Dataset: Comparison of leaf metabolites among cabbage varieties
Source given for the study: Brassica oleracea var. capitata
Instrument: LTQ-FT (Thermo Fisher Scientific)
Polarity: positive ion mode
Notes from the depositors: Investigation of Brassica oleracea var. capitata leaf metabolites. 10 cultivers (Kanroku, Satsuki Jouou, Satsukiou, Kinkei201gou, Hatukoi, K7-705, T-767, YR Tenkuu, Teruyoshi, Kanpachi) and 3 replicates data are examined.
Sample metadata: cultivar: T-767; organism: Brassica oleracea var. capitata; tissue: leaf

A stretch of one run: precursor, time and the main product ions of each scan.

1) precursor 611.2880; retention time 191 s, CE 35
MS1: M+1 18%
large (> 50 %):
398.252, 449.252, 450.253
medium (10–50 %):
195.100, 366.240, 397.275, 399.316, 437.147, 448.247, 578.337, 579.340
small (≤ 10 %):
196.162, 224.184, 236.199, 237.248, 337.206, 365.190, 367.247, 368.245, 369.258, 370.346, 381.280, 414.341, 435.273, 436.155, 438.131, 592.293, 593.354

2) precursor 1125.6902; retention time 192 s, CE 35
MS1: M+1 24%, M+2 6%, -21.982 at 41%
large (> 50 %):
1066.629, 1067.588
medium (10–50 %):
1106.676, 1107.663
small (≤ 10 %):
786.460, 864.480, 865.583, 899.537, 900.598, 950.600, 994.746, 995.572, 996.583, 1038.676, 1039.674, 1062.757, 1063.789, 1065.801, 1068.508, 1096.616, 1097.674

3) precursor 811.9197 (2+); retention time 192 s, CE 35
large (> 50 %):
736.783
medium (10–50 %):
666.307, 680.268, 681.062, 723.028, 737.542, 788.383, 1165.568
small (≤ 10 %):
308.232, 667.007, 727.799, 728.532, 780.522, 789.042, 793.730, 794.422, 801.846, 802.504, 994.473, 995.449, 1065.462, 1066.463, 1067.535, 1164.567, 1166.600, 1221.561, 1222.577, 1223.563

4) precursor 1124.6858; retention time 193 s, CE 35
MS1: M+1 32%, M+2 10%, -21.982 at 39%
large (> 50 %):
1065.734, 1066.626
medium (10–50 %):
1105.632, 1106.627
small (≤ 10 %):
863.503, 864.529, 881.583, 898.559, 899.629, 948.723, 994.625, 995.740, 1037.633, 1038.690, 1061.659, 1062.795, 1067.602, 1095.619, 1096.555

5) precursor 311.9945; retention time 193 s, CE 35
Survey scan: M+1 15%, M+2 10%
large (> 50 %):
245.996, 269.944, 284.078
medium (10–50 %):
204.077, 247.148, 248.101, 283.178
small (≤ 10 %):
177.010, 179.084, 182.065, 203.185, 205.064, 206.100, 208.060, 209.165, 210.129, 211.206, 218.210, 220.027, 226.950, 242.053, 243.973, 249.190, 268.022, 269.223, 282.030

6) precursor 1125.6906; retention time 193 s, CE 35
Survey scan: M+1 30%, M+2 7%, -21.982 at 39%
large (> 50 %):
1066.653, 1067.631
medium (10–50 %):
1106.667, 1107.660
small (≤ 10 %):
864.572, 865.478, 899.821, 949.638, 994.928, 995.707, 996.620, 1038.646, 1039.645, 1062.731, 1068.553, 1096.644, 1097.695

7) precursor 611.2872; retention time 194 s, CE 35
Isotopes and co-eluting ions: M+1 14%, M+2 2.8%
large (> 50 %):
398.246, 449.234
medium (10–50 %):
195.114, 397.224, 399.286, 437.174, 448.245, 450.173, 578.203, 579.235
small (≤ 10 %):
174.147, 196.141, 236.146, 237.192, 337.252, 365.337, 366.266, 367.284, 368.233, 369.236, 370.236, 381.295, 436.209, 438.287, 581.196, 592.310, 593.338, 594.316

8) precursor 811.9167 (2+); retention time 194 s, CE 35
large (> 50 %):
737.219
medium (10–50 %):
680.672, 681.544, 723.404, 738.151, 788.700, 794.063, 1166.527
small (≤ 10 %):
456.265, 666.148, 666.789, 667.402, 671.667, 679.621, 722.723, 728.495, 789.500, 795.141, 802.404, 803.010, 1065.831, 1066.717, 1067.602, 1164.868, 1165.630, 1167.398, 1222.623, 1223.612

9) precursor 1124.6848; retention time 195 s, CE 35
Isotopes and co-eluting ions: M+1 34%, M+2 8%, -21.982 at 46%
large (> 50 %):
1066.655
medium (10–50 %):
1065.806, 1106.643
small (≤ 10 %):
863.663, 864.595, 899.707, 994.517, 995.559, 1022.656, 1037.600, 1038.620, 1062.725, 1067.705, 1096.693, 1105.994

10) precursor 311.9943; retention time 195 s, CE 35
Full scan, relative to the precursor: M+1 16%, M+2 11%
large (> 50 %):
246.088, 269.943, 284.034
medium (10–50 %):
203.953, 247.077, 248.123, 283.196
small (≤ 10 %):
177.013, 179.097, 182.155, 204.967, 205.971, 208.135, 209.201, 210.156, 211.101, 218.044, 226.935, 242.030, 243.980, 245.225, 249.160, 267.896, 269.048, 282.145

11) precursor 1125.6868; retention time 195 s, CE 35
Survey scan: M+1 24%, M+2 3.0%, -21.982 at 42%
large (> 50 %):
1067.680
medium (10–50 %):
1066.892, 1107.721
small (≤ 10 %):
864.484, 865.413, 882.793, 899.653, 900.499, 913.695, 995.577, 996.676, 1038.745, 1039.711, 1063.754, 1066.018, 1068.660, 1096.797, 1097.667, 1106.736

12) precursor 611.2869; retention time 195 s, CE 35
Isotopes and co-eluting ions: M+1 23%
large (> 50 %):
398.266, 449.284
medium (10–50 %):
195.130, 366.286, 397.255, 399.274, 437.200, 448.268, 450.225, 578.244
small (≤ 10 %):
174.061, 196.219, 224.127, 236.173, 237.221, 337.161, 349.271, 365.276, 367.306, 368.248, 369.244, 381.230, 435.295, 436.181, 438.244, 579.272, 592.185, 593.243

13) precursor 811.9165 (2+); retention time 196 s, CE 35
large (> 50 %):
737.433
medium (10–50 %):
680.132, 680.924, 723.445, 736.725, 788.945, 794.143, 1165.488, 1166.535
small (≤ 10 %):
308.260, 665.975, 666.826, 682.072, 722.773, 727.698, 728.487, 738.418, 802.459, 995.492, 996.551, 1065.655, 1066.540, 1067.514, 1164.480, 1167.651, 1222.661, 1223.581, 1360.051

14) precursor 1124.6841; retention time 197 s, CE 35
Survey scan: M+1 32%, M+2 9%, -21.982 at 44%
large (> 50 %):
1065.678, 1066.631
medium (10–50 %):
1105.668, 1106.640
small (≤ 10 %):
863.446, 864.521, 881.505, 898.659, 899.560, 948.609, 994.624, 995.645, 1037.634, 1038.662, 1061.619, 1062.804, 1067.607, 1095.647, 1096.787

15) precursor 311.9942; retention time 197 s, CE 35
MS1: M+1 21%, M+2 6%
large (> 50 %):
246.069, 283.951
medium (10–50 %):
203.979, 248.046, 270.025
small (≤ 10 %):
177.068, 179.034, 180.096, 182.140, 206.015, 208.080, 209.164, 210.195, 211.170, 218.082, 227.031, 241.942, 247.117, 249.094, 268.950

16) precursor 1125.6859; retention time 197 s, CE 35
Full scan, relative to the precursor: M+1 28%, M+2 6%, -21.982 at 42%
large (> 50 %):
1066.612, 1067.627
medium (10–50 %):
1106.645, 1107.646
small (≤ 10 %):
863.839, 864.534, 865.503, 899.599, 950.573, 994.728, 995.628, 996.746, 1038.663, 1039.743, 1062.622, 1063.698, 1096.657, 1097.702

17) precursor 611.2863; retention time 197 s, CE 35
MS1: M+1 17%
large (> 50 %):
398.254, 449.224
medium (10–50 %):
195.046, 366.223, 397.252, 399.288, 437.230, 448.212, 450.282, 578.271
small (≤ 10 %):
196.150, 224.268, 236.215, 237.195, 337.241, 365.218, 367.218, 368.223, 369.260, 381.250, 434.179, 435.374, 436.218, 438.232, 561.363, 579.294, 592.162, 593.177

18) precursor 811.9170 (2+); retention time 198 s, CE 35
large (> 50 %):
737.018
medium (10–50 %):
679.856, 680.587, 738.014, 788.663, 1165.602
small (≤ 10 %):
308.267, 666.216, 666.982, 671.703, 681.461, 722.749, 723.419, 728.168, 789.529, 793.745, 794.556, 802.196, 995.586, 996.550, 1065.525, 1066.526, 1067.511, 1164.438, 1166.592, 1221.781, 1222.657, 1223.665

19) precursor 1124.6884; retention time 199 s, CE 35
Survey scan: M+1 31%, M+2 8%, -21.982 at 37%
large (> 50 %):
1065.684, 1066.646
medium (10–50 %):
1105.655, 1106.616
small (≤ 10 %):
863.573, 864.614, 898.594, 899.702, 949.626, 994.541, 995.628, 1037.614, 1038.604, 1061.591, 1062.828, 1067.602, 1095.610, 1096.738

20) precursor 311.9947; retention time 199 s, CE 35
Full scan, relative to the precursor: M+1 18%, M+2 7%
large (> 50 %):
246.060, 269.988, 283.993
medium (10–50 %):
203.972, 247.085, 248.038, 283.155
small (≤ 10 %):
177.035, 179.065, 182.128, 205.217, 206.040, 208.083, 209.052, 210.059, 211.162, 218.109, 227.032, 241.969, 244.015, 245.253, 248.995, 269.178, 282.233

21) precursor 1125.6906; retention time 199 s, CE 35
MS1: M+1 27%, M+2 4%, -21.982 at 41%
large (> 50 %):
1066.588, 1067.619
medium (10–50 %):
1106.647, 1107.630
small (≤ 10 %):
865.554, 899.683, 900.630, 950.740, 995.578, 996.599, 1038.654, 1039.569, 1062.865, 1063.670, 1068.676, 1096.802, 1097.654

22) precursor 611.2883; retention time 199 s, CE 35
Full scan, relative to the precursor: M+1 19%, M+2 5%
large (> 50 %):
398.276, 449.212
medium (10–50 %):
195.105, 366.244, 397.287, 399.286, 437.221, 448.207, 450.162, 578.353
small (≤ 10 %):
174.196, 196.131, 224.200, 236.189, 237.171, 349.334, 365.245, 367.185, 368.256, 369.199, 435.212, 436.228, 438.190, 561.304, 577.733, 579.347, 592.367, 593.252

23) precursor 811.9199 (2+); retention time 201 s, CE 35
large (> 50 %):
680.267, 736.784, 737.595
medium (10–50 %):
681.050, 722.818, 788.569, 793.751, 1165.533, 1166.542
small (≤ 10 %):
308.184, 666.284, 667.040, 723.523, 727.756, 728.583, 789.456, 794.609, 802.218, 994.439, 995.466, 1065.481, 1066.491, 1067.485, 1164.540, 1167.554, 1221.658, 1222.580, 1223.591

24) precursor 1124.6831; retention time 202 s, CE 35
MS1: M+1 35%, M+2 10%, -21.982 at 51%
large (> 50 %):
1066.653
medium (10–50 %):
1065.783, 1106.656
small (≤ 10 %):
863.581, 864.533, 949.579, 994.534, 995.608, 1038.693, 1062.772, 1067.679, 1096.617, 1105.624

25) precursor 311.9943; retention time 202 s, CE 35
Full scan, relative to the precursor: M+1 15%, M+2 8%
large (> 50 %):
246.155, 284.040
medium (10–50 %):
204.025, 248.106, 269.937
small (≤ 10 %):
176.954, 179.053, 180.154, 182.210, 205.985, 208.133, 209.110, 210.154, 211.129, 218.079, 227.007, 242.049, 247.102, 249.108

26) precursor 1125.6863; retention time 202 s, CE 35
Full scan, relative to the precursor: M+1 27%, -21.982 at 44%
large (> 50 %):
1066.910, 1067.705
medium (10–50 %):
1066.121, 1106.630, 1107.623
small (≤ 10 %):
864.435, 865.478, 899.535, 900.666, 949.794, 950.743, 977.405, 995.600, 996.745, 1038.796, 1039.720, 1063.856, 1068.615, 1096.697, 1097.664

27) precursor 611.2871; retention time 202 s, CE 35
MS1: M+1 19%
large (> 50 %):
398.278, 448.339, 449.292
medium (10–50 %):
195.125, 366.279, 397.274, 399.281, 437.222, 450.247, 578.240
small (≤ 10 %):
174.117, 196.191, 224.233, 236.221, 237.280, 337.267, 365.264, 367.320, 368.245, 369.241, 381.254, 435.225, 436.210, 438.294, 561.201, 579.238, 592.276, 593.268

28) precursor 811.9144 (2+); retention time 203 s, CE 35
large (> 50 %):
680.240, 736.727, 737.495
medium (10–50 %):
666.195, 680.938, 722.848, 723.681, 788.641, 793.614, 802.117, 1164.513, 1165.585, 1166.553
small (≤ 10 %):
308.246, 666.850, 727.808, 728.630, 789.556, 794.444, 995.419, 996.551, 1065.456, 1066.543, 1067.484, 1167.596, 1221.788, 1222.538, 1223.531

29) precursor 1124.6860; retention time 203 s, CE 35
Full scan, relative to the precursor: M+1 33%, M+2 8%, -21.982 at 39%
large (> 50 %):
1065.721, 1066.622
medium (10–50 %):
1105.669, 1106.626
small (≤ 10 %):
863.437, 864.465, 881.557, 898.484, 899.492, 948.687, 994.552, 995.636, 1037.759, 1038.699, 1061.713, 1062.772, 1067.633, 1095.608, 1096.621

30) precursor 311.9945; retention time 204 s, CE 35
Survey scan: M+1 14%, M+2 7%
large (> 50 %):
246.075, 284.104
medium (10–50 %):
203.928, 247.121, 248.009, 269.944
small (≤ 10 %):
177.039, 179.073, 182.083, 206.046, 208.036, 209.119, 210.047, 211.143, 218.065, 227.014, 241.998, 245.127, 249.110, 283.307

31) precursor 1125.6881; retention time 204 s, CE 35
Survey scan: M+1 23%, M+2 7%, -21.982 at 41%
large (> 50 %):
1066.589, 1067.632
medium (10–50 %):
1106.686, 1107.742
small (≤ 10 %):
864.368, 865.483, 883.702, 899.583, 949.642, 994.912, 995.642, 996.534, 1038.607, 1039.674, 1062.667, 1063.762, 1068.538, 1096.621, 1097.604

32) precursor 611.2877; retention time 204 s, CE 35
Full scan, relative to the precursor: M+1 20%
large (> 50 %):
398.239, 399.237, 449.295, 450.363
medium (10–50 %):
195.085, 366.239, 397.236, 437.107, 448.237, 578.231, 579.240
small (≤ 10 %):
174.126, 196.153, 197.133, 224.174, 236.085, 237.249, 337.144, 365.166, 367.274, 368.224, 369.277, 370.188, 435.331, 436.182, 438.271, 593.314, 594.363

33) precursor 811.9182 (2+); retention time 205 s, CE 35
large (> 50 %):
680.238, 736.763, 737.500
medium (10–50 %):
666.234, 666.966, 681.012, 723.101, 788.690, 793.773, 1165.536, 1166.575
small (≤ 10 %):
308.322, 456.436, 723.909, 728.166, 728.939, 789.421, 794.566, 802.583, 994.419, 995.419, 1065.380, 1066.509, 1067.478, 1164.585, 1221.600, 1222.630, 1223.646

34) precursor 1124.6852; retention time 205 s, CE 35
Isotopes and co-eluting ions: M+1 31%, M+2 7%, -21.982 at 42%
large (> 50 %):
1065.611, 1066.623
medium (10–50 %):
1105.685, 1106.648
small (≤ 10 %):
863.572, 864.558, 898.659, 899.617, 948.573, 949.575, 994.575, 995.628, 1037.611, 1038.610, 1062.739, 1067.521, 1095.597, 1096.681

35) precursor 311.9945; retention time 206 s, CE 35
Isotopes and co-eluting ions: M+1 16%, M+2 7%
large (> 50 %):
246.089, 269.897, 284.044
medium (10–50 %):
203.995, 248.108
small (≤ 10 %):
177.129, 178.004, 179.071, 182.189, 206.134, 208.154, 208.989, 210.216, 211.150, 218.033, 226.859, 242.064, 243.940, 245.134, 247.025, 249.149, 282.260

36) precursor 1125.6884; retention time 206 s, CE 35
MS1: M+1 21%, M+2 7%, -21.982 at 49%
large (> 50 %):
1066.676, 1067.646
medium (10–50 %):
1065.999, 1106.620, 1107.660
small (≤ 10 %):
864.559, 865.522, 899.605, 949.769, 994.767, 995.672, 996.627, 1038.669, 1039.600, 1062.677, 1063.752, 1096.678, 1097.631

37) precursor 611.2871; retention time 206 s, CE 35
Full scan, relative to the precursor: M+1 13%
large (> 50 %):
398.208, 449.250
medium (10–50 %):
195.120, 366.261, 369.219, 397.260, 399.250, 437.200, 448.236, 450.188, 578.287, 579.340
small (≤ 10 %):
174.114, 196.188, 224.181, 236.166, 237.147, 365.283, 367.223, 368.258, 381.305, 435.256, 436.276, 438.178, 577.662, 581.293, 592.238, 593.231

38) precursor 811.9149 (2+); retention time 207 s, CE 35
large (> 50 %):
680.260, 736.823, 737.512
medium (10–50 %):
666.236, 681.014, 722.834, 788.380, 789.116, 802.200, 1165.580
small (≤ 10 %):
308.149, 667.006, 723.540, 728.142, 793.665, 794.497, 994.499, 995.489, 996.514, 1065.643, 1066.499, 1067.467, 1164.617, 1166.570, 1167.548, 1221.489, 1222.471, 1223.473

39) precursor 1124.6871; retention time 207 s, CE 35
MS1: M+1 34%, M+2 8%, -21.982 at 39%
large (> 50 %):
1066.637
medium (10–50 %):
1065.784, 1106.771
small (≤ 10 %):
863.456, 864.527, 899.699, 949.675, 967.712, 994.592, 995.624, 1037.877, 1038.698, 1062.793, 1067.571, 1096.704, 1105.976

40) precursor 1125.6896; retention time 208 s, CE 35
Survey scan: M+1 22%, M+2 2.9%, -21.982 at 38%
large (> 50 %):
1066.819, 1067.691
medium (10–50 %):
1066.019, 1106.597, 1107.654
small (≤ 10 %):
864.571, 865.602, 899.770, 900.589, 950.622, 994.857, 995.660, 996.726, 1038.661, 1039.709, 1062.691, 1063.794, 1068.688, 1096.690, 1097.626

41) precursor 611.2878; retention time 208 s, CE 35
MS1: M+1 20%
large (> 50 %):
398.294, 449.248
medium (10–50 %):
195.122, 366.238, 369.238, 397.338, 399.252, 437.139, 448.221, 450.243, 578.282, 579.332
small (≤ 10 %):
196.175, 224.274, 236.174, 237.215, 349.188, 365.174, 367.265, 368.232, 370.399, 405.298, 435.243, 436.188, 438.169, 561.370, 592.156, 593.246

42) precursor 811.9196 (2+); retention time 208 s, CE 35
large (> 50 %):
680.294, 736.778, 737.503
medium (10–50 %):
666.280, 667.048, 681.031, 722.788, 788.643, 793.675, 802.354, 1164.531, 1165.515, 1166.631
small (≤ 10 %):
308.401, 682.096, 723.631, 728.117, 729.052, 789.405, 794.490, 995.519, 996.475, 1065.468, 1066.554, 1067.439, 1221.658, 1222.657, 1223.628

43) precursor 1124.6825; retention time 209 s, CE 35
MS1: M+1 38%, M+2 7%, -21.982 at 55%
large (> 50 %):
1065.631, 1066.622
medium (10–50 %):
1105.648, 1106.604
small (≤ 10 %):
863.572, 864.514, 898.557, 899.659, 994.567, 995.674, 1037.696, 1038.686, 1061.609, 1062.844, 1067.566, 1095.565, 1096.602

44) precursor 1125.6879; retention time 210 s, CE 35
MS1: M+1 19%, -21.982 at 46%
large (> 50 %):
1066.685, 1067.629
medium (10–50 %):
1065.958, 1106.629, 1107.693
small (≤ 10 %):
864.556, 865.544, 882.593, 899.582, 949.593, 994.854, 995.646, 996.593, 1038.597, 1039.598, 1062.698, 1063.774, 1096.714, 1097.678

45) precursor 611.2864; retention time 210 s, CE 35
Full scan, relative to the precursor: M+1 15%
large (> 50 %):
398.247, 449.247
medium (10–50 %):
195.066, 366.232, 369.264, 397.271, 399.315, 437.184, 448.223, 450.221, 578.229, 579.367
small (≤ 10 %):
174.189, 192.164, 196.125, 236.251, 237.132, 337.338, 365.241, 367.254, 368.338, 370.310, 435.324, 436.165, 438.254, 561.289, 592.318, 593.352

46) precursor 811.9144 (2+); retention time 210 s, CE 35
large (> 50 %):
680.227, 736.793, 737.521
medium (10–50 %):
666.300, 680.877, 723.091, 788.313, 789.115, 1165.516, 1166.561
small (≤ 10 %):
308.159, 667.055, 681.480, 724.036, 727.941, 728.566, 793.660, 794.410, 801.828, 802.528, 995.425, 1065.466, 1066.500, 1067.436, 1164.494, 1221.590, 1222.616, 1223.612

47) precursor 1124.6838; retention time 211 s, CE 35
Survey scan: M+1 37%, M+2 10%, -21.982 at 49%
large (> 50 %):
1066.640
medium (10–50 %):
1065.781, 1106.660
small (≤ 10 %):
863.886, 864.664, 898.775, 899.617, 949.633, 994.629, 995.586, 1037.538, 1038.590, 1062.763, 1067.618, 1095.606, 1096.703, 1105.802

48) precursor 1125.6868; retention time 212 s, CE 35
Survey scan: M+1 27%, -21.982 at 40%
large (> 50 %):
1067.630
medium (10–50 %):
1066.667, 1107.718
small (≤ 10 %):
865.656, 883.523, 950.730, 995.701, 996.626, 1039.630, 1063.556, 1065.970, 1068.700, 1096.486, 1097.644, 1106.845

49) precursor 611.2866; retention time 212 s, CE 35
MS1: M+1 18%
large (> 50 %):
398.298, 449.216
medium (10–50 %):
195.068, 366.261, 397.272, 399.277, 437.191, 448.213, 450.352, 578.299, 579.329
small (≤ 10 %):
175.052, 192.231, 196.117, 236.162, 237.201, 337.138, 365.301, 367.227, 368.247, 369.252, 370.221, 381.311, 435.284, 436.192, 438.189, 592.169, 593.224

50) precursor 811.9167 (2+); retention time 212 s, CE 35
large (> 50 %):
680.221, 736.773, 737.497
medium (10–50 %):
666.663, 680.890, 722.807, 788.303, 789.032, 793.603, 1066.468, 1164.658, 1165.600, 1166.579, 1222.600
small (≤ 10 %):
439.170, 665.818, 681.530, 723.659, 727.779, 728.618, 794.364, 801.891, 802.568, 995.474, 1065.535, 1067.422, 1221.642, 1223.612

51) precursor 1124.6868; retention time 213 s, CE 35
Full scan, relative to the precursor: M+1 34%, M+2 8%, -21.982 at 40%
large (> 50 %):
1066.636
medium (10–50 %):
1065.760, 1106.675
small (≤ 10 %):
863.634, 864.651, 898.623, 899.565, 949.654, 994.505, 995.669, 1037.895, 1038.788, 1062.580, 1067.704, 1095.757, 1096.767, 1105.635, 1107.588
